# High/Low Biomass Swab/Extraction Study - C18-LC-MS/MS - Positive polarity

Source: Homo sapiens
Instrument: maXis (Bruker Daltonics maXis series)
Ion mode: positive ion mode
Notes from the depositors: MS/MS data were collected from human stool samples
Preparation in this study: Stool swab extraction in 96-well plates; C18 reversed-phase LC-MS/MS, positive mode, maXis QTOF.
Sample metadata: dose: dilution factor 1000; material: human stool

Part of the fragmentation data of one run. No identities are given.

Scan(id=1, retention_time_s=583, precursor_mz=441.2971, moz=[87.047, 135.119, 150.131, 152.044, 156.999, 159.008, 172.096, 180.116, 181.097, 184.887, 202.106, 225.881, 297.142, 315.159, 381.162, 438.496, 439.342, 441.299], rel=[13, 11, 10, 11, 10, 10, 16, 10, 12, 14, 18, 10, 10, 20, 11, 32, 14, 100])

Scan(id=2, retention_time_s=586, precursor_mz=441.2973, moz=[128.073, 148.094, 158.993, 172.097, 184.891, 186.110, 202.103, 203.115, 206.906, 270.315, 286.099, 315.158, 333.832, 344.238, 359.184, 439.376, 439.511, 441.301], rel=[10, 9, 11, 11, 19, 10, 15, 10, 9, 9, 9, 16, 11, 9, 19, 13, 12, 100])

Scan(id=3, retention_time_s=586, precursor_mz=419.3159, moz=[121.035, 124.058, 149.023, 150.028, 163.075, 171.138, 172.098, 182.126, 185.980, 186.113, 202.899, 209.108, 243.068, 250.224, 273.171, 334.169, 334.199, 348.344], rel=[16, 16, 100, 23, 12, 17, 47, 16, 12, 12, 12, 14, 13, 12, 13, 12, 12, 12])

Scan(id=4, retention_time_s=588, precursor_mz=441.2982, moz=[87.044, 107.971, 172.096, 185.890, 186.116, 190.121, 202.108, 212.093, 256.126, 301.141, 314.220, 315.155, 357.250, 372.181, 397.143, 438.502, 439.373, 441.298], rel=[10, 10, 10, 10, 13, 10, 11, 10, 12, 10, 13, 36, 10, 11, 10, 25, 12, 100])

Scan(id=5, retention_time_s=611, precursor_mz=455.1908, moz=[138.096, 158.088, 158.966, 172.097, 184.890, 186.110, 197.022, 214.988, 217.131, 230.085, 242.862, 245.115, 284.811, 286.163, 288.843, 453.233, 453.422, 455.190], rel=[14, 12, 13, 19, 30, 11, 12, 11, 11, 11, 13, 11, 12, 17, 13, 16, 11, 100])

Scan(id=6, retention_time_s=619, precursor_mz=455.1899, moz=[87.045, 90.982, 130.156, 135.002, 161.020, 172.099, 184.890, 226.958, 240.081, 242.143, 254.101, 268.115, 289.106, 301.193, 374.198, 413.250, 453.395, 455.190], rel=[17, 18, 11, 12, 14, 14, 33, 12, 12, 11, 18, 12, 18, 13, 17, 11, 15, 100])

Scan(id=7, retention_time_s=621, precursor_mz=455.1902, moz=[82.949, 87.041, 100.079, 162.998, 172.097, 181.129, 184.892, 185.890, 186.112, 187.038, 202.110, 247.023, 255.068, 284.822, 287.135, 397.198, 453.391, 455.187], rel=[7, 7, 7, 7, 13, 8, 12, 7, 7, 8, 9, 8, 7, 7, 7, 7, 9, 100])

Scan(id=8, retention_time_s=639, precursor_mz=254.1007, moz=[87.045, 88.049, 92.051, 101.057, 107.060, 112.073, 147.075, 157.068, 162.124, 170.093, 171.097, 172.098, 174.094, 186.123, 188.087, 200.105, 211.116, 213.132], rel=[100, 11, 5, 9, 4, 24, 5, 4, 4, 4, 5, 72, 4, 7, 5, 6, 5, 4])

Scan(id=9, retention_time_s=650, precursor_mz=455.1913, moz=[87.043, 160.096, 161.048, 172.098, 173.104, 177.091, 184.986, 201.865, 216.129, 216.925, 225.177, 239.048, 255.084, 268.027, 325.236, 413.048, 453.516, 455.189], rel=[15, 11, 12, 14, 11, 10, 10, 10, 10, 10, 12, 9, 12, 10, 10, 11, 14, 100])

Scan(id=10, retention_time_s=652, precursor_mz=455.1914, moz=[90.975, 107.965, 134.997, 158.963, 172.096, 184.886, 203.109, 210.018, 211.120, 216.120, 221.002, 245.013, 254.091, 328.197, 328.240, 373.195, 453.410, 455.190], rel=[10, 11, 11, 19, 22, 13, 10, 13, 11, 11, 17, 9, 11, 13, 9, 9, 10, 100])

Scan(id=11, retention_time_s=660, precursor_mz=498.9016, moz=[90.976, 92.982, 158.964, 172.099, 178.968, 186.113, 200.866, 208.896, 225.877, 226.880, 226.951, 252.876, 321.130, 328.222, 360.972, 399.246, 415.252, 480.287], rel=[42, 10, 100, 13, 10, 16, 9, 9, 11, 9, 70, 9, 11, 10, 10, 11, 12, 13])

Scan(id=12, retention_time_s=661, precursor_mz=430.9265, moz=[85.085, 86.099, 90.979, 91.989, 158.969, 159.968, 172.099, 183.125, 184.896, 226.959, 243.162, 246.048, 287.043, 304.169, 311.299, 343.190, 405.138, 429.272], rel=[8, 6, 74, 6, 100, 7, 8, 6, 6, 73, 8, 6, 6, 7, 11, 13, 6, 6])
